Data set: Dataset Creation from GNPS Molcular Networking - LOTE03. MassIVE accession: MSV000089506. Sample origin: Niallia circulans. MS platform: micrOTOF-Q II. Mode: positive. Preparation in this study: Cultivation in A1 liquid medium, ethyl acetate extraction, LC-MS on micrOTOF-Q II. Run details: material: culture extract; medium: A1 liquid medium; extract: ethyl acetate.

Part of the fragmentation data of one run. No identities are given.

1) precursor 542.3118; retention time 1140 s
above 33% of base peak:
486.3593 487.3573 504.3636 542.3176
8-33%:
105.0603 109.0895 293.2040 321.2610 335.2150 337.2330 355.2609 356.2518 399.2731 431.2889 468.3512 469.3599 470.3513 471.3528 488.3529 503.3650 505.3700 540.3217

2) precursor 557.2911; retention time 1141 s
above 33% of base peak:
337.2445 355.2667 485.3224 486.3224 503.3253
8-33%:
105.0678 289.1290 319.2273 335.2348 352.1041 358.2820 401.2210 408.3116 425.3228 467.2740 504.3344 505.3187 521.3306 539.3306 541.3287 554.3506 555.2891

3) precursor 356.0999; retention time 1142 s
above 33% of base peak:
105.0672
8-33%:
310.0993 356.0992
below 8%:
103.0491 106.0694 122.0936 281.0886 282.1008 311.1068 328.1084 338.1001

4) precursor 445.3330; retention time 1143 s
above 33% of base peak:
105.0626 337.2462 355.2606 427.3107 443.2133 443.2982
8-33%:
277.1990 315.2137 319.2340 346.1094 356.1279 362.2177 367.0794 393.3010 409.2690 411.2889 412.2804 413.2388 415.1943 428.3467 429.2741 445.3387

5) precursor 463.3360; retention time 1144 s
above 33% of base peak:
95.0388 105.0607 120.0748 319.2582 325.0621 335.1812 337.2835 338.0677 356.2730 391.2076 395.2881 396.3077 410.2524 413.2899 417.2868 428.3190 445.1841 447.1554 461.2472
8-33%:
295.2312 430.2453 445.3190

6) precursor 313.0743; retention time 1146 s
above 33% of base peak:
279.2296 313.0712
8-33%:
95.0793 261.2131 297.0355 298.0486
below 8%:
91.0519 105.0546 106.0881 107.0788 109.0984 110.0660 128.0618 267.1492 270.0354 276.2251 293.2158 295.2156 296.2918 297.2427 299.0471 311.1844

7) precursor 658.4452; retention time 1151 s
above 33% of base peak:
622.4195 623.4224
8-33%:
624.4160 640.4294
below 8%:
284.1587 297.2408 321.2532 322.2697 339.2759 340.2606 641.4207

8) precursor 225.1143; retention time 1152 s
above 33% of base peak:
115.0515
8-33%:
105.0618 116.0535 169.0786
below 8%:
90.0496 91.0502 93.0701 103.0161 106.0685 109.0731 119.0924 123.1131 135.0789 140.0443 142.0708 152.0660 154.0743 168.0812 194.0717 195.0850 206.0787 207.0873

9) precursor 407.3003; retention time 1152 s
above 33% of base peak:
355.2645 371.2744 373.2575
8-33%:
105.0667 106.0654 309.2605 356.2702 374.2701 389.2833 405.2279
below 8%:
100.0380 272.1260 291.1691 303.2170 305.0694 331.1988 353.2357 361.2206 365.1415 370.2499 387.1707 391.3078

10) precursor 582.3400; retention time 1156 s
above 33% of base peak:
582.3376
8-33%:
472.2941
below 8%:
341.2567 353.2419 355.2557 356.2610 373.2593 397.2709 414.3044 415.3003 416.3107 417.3058 428.3020 429.3276 434.3177 451.3183 473.3044 474.3111 526.3330 530.3304 548.3602 580.3552

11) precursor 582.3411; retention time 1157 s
above 33% of base peak:
582.3363
8-33%:
472.3037
below 8%:
105.0563 111.0364 275.1938 341.2141 355.2675 397.2670 410.2631 414.3020 415.3103 416.3157 417.3093 428.2910 454.3016 455.2919 473.3083 526.3216 530.3835 544.3728 561.3459 580.3297

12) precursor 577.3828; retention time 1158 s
above 33% of base peak:
414.2986
8-33%:
111.0414 415.3004 432.3103 433.3180 557.3398 575.3483
below 8%:
126.0378 321.2538 339.2632 416.3052 539.3328 558.3387

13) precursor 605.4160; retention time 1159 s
above 33% of base peak:
414.2894 415.3071 432.3080
8-33%:
111.0440 321.2559 326.1222 329.2327 337.2307 339.2759 355.2692 371.2119 373.2812 412.2829 433.3057 447.2984 450.3143 542.3619 570.3180 571.2969 588.3255 602.3926 603.3042

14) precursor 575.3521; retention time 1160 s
above 33% of base peak:
414.2965 557.3414 575.3533
8-33%:
111.0409 126.0336 415.3006 432.3094 433.3126 539.3241 558.3405
below 8%:
107.0758 335.2103 337.2183 339.2693 450.3268 540.3296 542.3151 559.3277 560.3596 572.3633 573.3548 573.4905

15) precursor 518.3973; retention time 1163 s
above 33% of base peak:
382.3425 518.3966
8-33%:
105.0765 380.3223 383.3452 516.3734
below 8%:
98.0953 107.0823 109.0672 268.1099 277.2061 296.1573 374.2351 379.1759 384.3557 387.3268 397.2845 465.3052 470.2304 485.3762 502.3530 516.2258

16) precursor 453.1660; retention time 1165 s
above 33% of base peak:
355.2630 401.2684
8-33%:
356.2606 373.2721 453.1671
below 8%:
91.0524 105.0608 107.0784 109.0908 297.1694 337.2485 374.2770 402.2723 403.2585 415.3132 433.1207 451.2450

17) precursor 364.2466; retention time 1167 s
above 33% of base peak:
364.2457
8-33%:
277.2121
below 8%:
97.9990 102.0538 105.0511 107.0746 109.0962 124.0334 135.1273 267.1312 280.2360 281.2600 284.1729 290.1700 295.2359 303.1488 309.2305 313.1965 315.1962 320.2110 323.2524 349.1988

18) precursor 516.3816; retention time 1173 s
above 33% of base peak:
380.3279 516.3824
8-33%:
381.3286
below 8%:
98.0934 105.0585 108.0406 109.0965 117.0627 295.2092 296.2249 353.2483 355.2656 365.2990 371.2519 465.3047 498.2488 514.3474

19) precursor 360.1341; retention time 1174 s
above 33% of base peak:
314.1297 360.1333
8-33%:
315.1298
below 8%:
296.1074 316.1282

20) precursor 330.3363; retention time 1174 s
above 33% of base peak:
330.3351
8-33%:
277.2136
below 8%:
91.0477 93.0643 95.0807 96.0792 97.0593 105.0688 106.0707 107.0803 109.0990 119.0769 121.0970 123.1105 139.1085 259.2093 275.1995 278.2182 279.2279 295.2216 296.2221 312.3145

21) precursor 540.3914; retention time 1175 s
above 33% of base peak:
355.2614
8-33%:
356.2657 373.2775
below 8%:
101.0562 105.0730 119.0799 337.2444 357.2667 374.2877 485.3208 487.3461 505.3503

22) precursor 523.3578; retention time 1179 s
above 33% of base peak:
355.2614 469.3315 470.3218
8-33%:
103.0526 119.0867 315.2021 317.1441 319.2331 331.1883 335.2112 337.2223 354.2441 356.2616 373.2747 387.2916 413.3006 414.2957 486.3210 487.3269 488.3320 505.1964
below 8%:
508.2272

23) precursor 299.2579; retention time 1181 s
above 33% of base peak:
96.0353 100.1145 107.0791 110.0482 112.0365 270.1082 282.2363
8-33%:
93.0602 103.8624 105.0639 109.1118 115.0697 119.0928 129.0708 135.0923 161.0271 265.1878 269.0732 279.1958 281.1346 282.1247 297.0571

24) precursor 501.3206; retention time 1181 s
above 33% of base peak:
105.0644 466.2951 467.2995
8-33%:
95.0504 106.0715 111.0444 275.1980 293.1995 294.2115 297.1972 309.1901 310.2480 323.2780 341.2725 353.2409 355.2711 373.2680 429.2721 447.2736 468.3114 483.3003
below 8%:
413.2965

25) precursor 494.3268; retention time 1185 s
above 33% of base peak:
101.0141 104.0994 105.0735 106.0810 275.2043 288.2524 320.2475 339.2724 353.2332 355.2644 356.2680 371.2524 375.1652 376.2176 400.2867 421.3230 426.1845 441.3090 442.3365 443.3275 444.3313 492.2934

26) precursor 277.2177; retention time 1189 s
above 33% of base peak:
91.0467 95.0887 105.0620 107.0467 107.0973 121.0836
8-33%:
93.0591 111.0925 116.0568 117.0648 122.0441 174.1400 175.1539 258.0120 275.1846
below 8%:
108.0966 260.2434

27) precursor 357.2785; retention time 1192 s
above 33% of base peak:
105.0671 357.2763
8-33%:
107.0829
below 8%:
91.0479 93.0633 95.0796 101.0523 103.0513 106.0716 109.0996 117.0681 119.0801 121.0986 122.0953 131.0805 133.1016 135.1135 275.1981 289.2175 301.2100 321.2539 339.2651

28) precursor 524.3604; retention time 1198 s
above 33% of base peak:
355.2614
8-33%:
356.2674 373.2680 471.3119
below 8%:
105.0636 319.2332 337.2561 357.2651 374.2840 472.3151 524.3628

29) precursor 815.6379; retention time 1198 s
above 33% of base peak:
326.1487 369.3145 387.3245 388.3280
8-33%:
107.0803 280.1470 351.2928 355.2543 357.2680 370.3075 371.3144 373.3022 389.3148 405.3389 406.3391 407.2856 423.2213 425.2293 426.3038 473.2782 490.2321 689.4367

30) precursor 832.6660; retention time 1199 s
above 33% of base peak:
326.1448 369.3188 387.3262 440.3752 441.3682
8-33%:
271.2310 280.1445 285.2336 299.2841 327.1366 370.3249 371.3043 388.3292 389.3364 405.3354 413.2653 414.2533 440.2131 442.3796 443.2926 519.3047 565.0689

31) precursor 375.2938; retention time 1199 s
above 33% of base peak:
357.2757
8-33%:
105.0656 107.0823 355.2623 358.2730
below 8%:
91.0447 93.0640 95.0770 97.0633 109.0981 119.0796 121.1023 123.0743 135.1146 275.1935 285.1467 309.2808 311.2083 321.2509 339.2626 340.2478 359.2883

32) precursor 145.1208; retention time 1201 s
above 33% of base peak:
113.0294
8-33%:
112.0123
below 8%:
113.1513

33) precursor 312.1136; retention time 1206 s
above 33% of base peak:
312.1134
8-33%:
140.0464 295.2196
below 8%:
91.0480 93.0679 95.0839 99.0671 105.0643 106.0783 111.0702 113.0314 117.0526 121.1074 141.0497 167.0645 185.1158 214.0596 265.1719 277.2117 278.2108 293.2158 294.2295

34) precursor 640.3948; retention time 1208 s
above 33% of base peak:
295.2253 313.2347 330.2637
8-33%:
277.2133 296.2269 314.2437 412.2951
below 8%:
95.0797 111.0769 135.1119 137.1357 278.2207 331.2689 335.2199 337.2464 413.2730 430.2971 448.2969

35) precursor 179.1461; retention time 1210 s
above 33% of base peak:
105.0671
8-33%:
103.0508 106.0723
below 8%:
104.0601

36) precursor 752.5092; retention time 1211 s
above 33% of base peak:
440.2762
8-33%:
299.2581 422.2656 441.2804
below 8%:
300.2601 313.2369 423.2630 442.2762

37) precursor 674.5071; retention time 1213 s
above 33% of base peak:
335.2215 657.4783 674.4989
8-33%:
117.0870 291.2136 311.2144 336.2227 337.2213 349.2647 351.1793 367.2713 407.2985 465.3341 658.4780
below 8%:
292.2213 350.2662 357.1801 361.2150 367.1648 369.1942 425.2971 655.3842

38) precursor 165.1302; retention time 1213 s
above 33% of base peak:
105.0668
8-33%:
103.0520 106.0721
below 8%:
104.0567

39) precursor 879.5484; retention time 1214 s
above 33% of base peak:
440.2764 441.2881 553.3149
8-33%:
97.0951 120.0425 262.1702 318.2651 335.2256 353.2092 359.2509 365.2934 366.1538 373.2631 388.1442 431.0546 446.2483 461.3026 462.2312 535.3698 568.1849 569.2011 570.3394

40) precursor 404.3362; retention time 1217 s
above 33% of base peak:
91.0471 105.0604 107.1014 109.0988 121.0854 265.1422 277.2072 286.2834 287.1628 295.2156 296.2246 297.2420 299.1731 320.1129 351.2434 367.2336 369.2790 370.2710 379.1692 385.1989 387.2683 402.3364

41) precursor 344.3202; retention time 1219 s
above 33% of base peak:
105.0625 275.1985 283.2594 293.2124 344.3218
8-33%:
95.0782 106.0694 265.2172 284.2639
below 8%:
123.0398 125.0867 256.3005 289.1554 291.1683 295.2753 296.3098 299.0680 303.1496 311.2310 314.0999 327.1985 342.3745

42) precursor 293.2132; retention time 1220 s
above 33% of base peak:
105.0649 275.1921
8-33%:
92.0485 93.0775 94.0718 95.0454 96.0462 101.0866 107.0930 109.1186 111.0271 113.0184 121.0959 128.1234 134.1059 141.0596 204.1604 274.2322 276.2071 277.2194 278.2456 291.2195

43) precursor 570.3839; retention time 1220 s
above 33% of base peak:
105.0624 516.3484 517.3465
8-33%:
319.2430 337.2501 338.2623 339.2643 355.2538 499.3381 500.3371 514.3292 515.3539 518.3540 534.3616
below 8%:
119.0898 263.1758 295.2228 316.1894 372.2534 394.2682 535.3901 553.3472

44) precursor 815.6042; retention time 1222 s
above 33% of base peak:
369.2787 370.2815 387.2880 388.2901
8-33%:
337.2508 371.2826 389.2922 405.2944 406.3003
below 8%:
275.2011 319.2414 320.2404 338.2547 357.2779 358.2814 407.2999 423.3084 424.3180 815.5983

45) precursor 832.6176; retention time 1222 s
above 33% of base peak:
369.2773 370.2806 387.2878 388.2910 440.3325 441.3358
8-33%:
337.2507 371.2861 405.2985 406.3055 423.3063 424.3145 442.3379 816.6028
below 8%:
299.2541 319.2403 320.2390 338.2567 389.2955 407.3018 815.5988 817.6000

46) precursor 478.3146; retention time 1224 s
above 33% of base peak:
414.2990
8-33%:
339.2672 415.3022
below 8%:
105.0644 107.0826 321.2590 340.2691 416.3097 460.3051

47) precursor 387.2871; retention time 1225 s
above 33% of base peak:
369.2778
8-33%:
319.2375 337.2488 370.2785 387.2916
below 8%:
95.0788 99.0745 105.0686 106.0686 107.0832 119.0819 273.2028 287.2022 338.2527 371.2796

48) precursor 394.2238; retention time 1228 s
above 33% of base peak:
105.0677 359.1840
8-33%:
122.0922 277.2091
below 8%:
103.0490 131.0880 279.2433 289.1137 295.2234 323.1880 341.1725 357.2693 359.3189 360.1807 361.1931

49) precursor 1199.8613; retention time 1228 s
above 33% of base peak:
415.2818 807.5732
8-33%:
416.2838 456.3080 808.5768 809.5781
below 8%:
417.2873 433.2912 457.3113

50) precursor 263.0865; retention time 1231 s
above 33% of base peak:
140.0487
8-33%:
113.0351 114.0314 141.0503 167.0614
below 8%:
87.0354 105.0664 106.0607 166.0911 168.0697 186.0781 195.0620 213.0497

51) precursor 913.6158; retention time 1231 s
above 33% of base peak:
305.1826 337.2429 338.2555 339.2474 355.2543 371.2701 373.2838 380.2413 412.2886 415.2892 471.3039 474.3301 506.4170 513.2504 523.1907 523.3318 524.4781 525.3209 568.3312 879.5723 897.5988 898.5612

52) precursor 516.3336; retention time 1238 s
above 33% of base peak:
105.0624 108.0470 353.2408 371.2619 514.3102
8-33%:
277.1963 293.2084 335.2366 354.2724 355.2602 356.2745 357.2462 372.2591 373.2666 413.2972 454.2883 455.3120 462.3062 463.3198 476.1992 480.2025 498.3050

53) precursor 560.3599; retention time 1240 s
above 33% of base peak:
355.2616
8-33%:
356.2658 373.2748
below 8%:
105.0671 121.0273 337.2507 357.2673 374.2751 403.2503 507.3024 560.3545

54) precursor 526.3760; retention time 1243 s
above 33% of base peak:
355.2594
8-33%:
105.0570 109.1019 331.1216 356.2653 357.2616 373.2714 455.3197 473.3276 474.3336 491.2509 491.3505 524.3099
below 8%:
285.1553 316.0356 339.1090 371.1561 372.2274 375.2911 443.3271 456.3323 507.2521

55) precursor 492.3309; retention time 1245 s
above 33% of base peak:
414.3014 415.2997
8-33%:
321.2597 339.2701
below 8%:
95.0782 105.0659 332.2233 340.2710 416.3018 432.3049 474.3186

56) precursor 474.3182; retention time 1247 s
above 33% of base peak:
414.2950 415.2931
8-33%:
105.0749 269.1870 270.3145 271.3151 277.2264 288.2039 295.2244 321.2488 339.2681 340.2807 358.1426 391.2965 416.3016 421.3082 439.3023 440.1864 454.2484 456.1363 456.3004 472.3398

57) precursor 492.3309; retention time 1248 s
above 33% of base peak:
414.2997
8-33%:
339.2642 415.3003
below 8%:
105.0675 107.0828 109.0936 321.2592 340.2714 416.3050

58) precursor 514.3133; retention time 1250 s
above 33% of base peak:
514.3093
8-33%:
454.2888
below 8%:
97.0471 105.0684 263.2220 264.0823 268.1187 307.1815 309.2010 311.2046 355.2819 393.1225 413.3007 415.2777 416.3112 431.3036 455.2950 486.7680 495.2263 496.2340 498.2215 512.3272

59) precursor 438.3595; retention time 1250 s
above 33% of base peak:
367.2976 385.3067
8-33%:
368.3019 386.3152
below 8%:
91.0469 105.0650 107.0804 109.0990 119.0835 339.2691 349.2892 369.3078 384.2903 387.3164 401.2978 403.3252

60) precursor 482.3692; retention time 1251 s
above 33% of base peak:
105.0590 107.0740 273.1972 311.2254 331.1502 348.1619 354.2799 431.2768 465.3492 480.3350
8-33%:
91.0460 109.0594 157.1071 267.1199 279.0800 291.2346 293.2114 347.2179 358.2011 367.2531 449.2898 463.3343

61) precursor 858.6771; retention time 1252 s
above 33% of base peak:
367.2991 368.3024 385.3100 438.3470 439.3673
8-33%:
338.2410 369.3086 386.2978 411.2366 415.3105 440.2047 440.3567 441.1783 443.2968 842.6573
below 8%:
349.2927 387.3309 397.3122 403.3069 412.9002 468.3754 548.3344

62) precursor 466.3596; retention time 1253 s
above 33% of base peak:
395.2924 397.3077 415.3179
8-33%:
396.2970 398.3008 413.3064 414.2987
below 8%:
95.0752 105.0699 107.0763 119.0821 123.0704 275.2085 281.2203 293.2072 369.2736 379.3214 387.2883 412.2878 413.4420 416.3184 448.2139

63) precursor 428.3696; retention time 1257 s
above 33% of base peak:
309.2765 428.3712
8-33%:
310.2808
below 8%:
95.0814 97.0943 99.0397 105.0682 106.0417 121.0935 167.1307 293.2150 302.9542 311.2797 314.1966 337.2541 355.2554 357.2535 375.1647 395.2912 413.2624
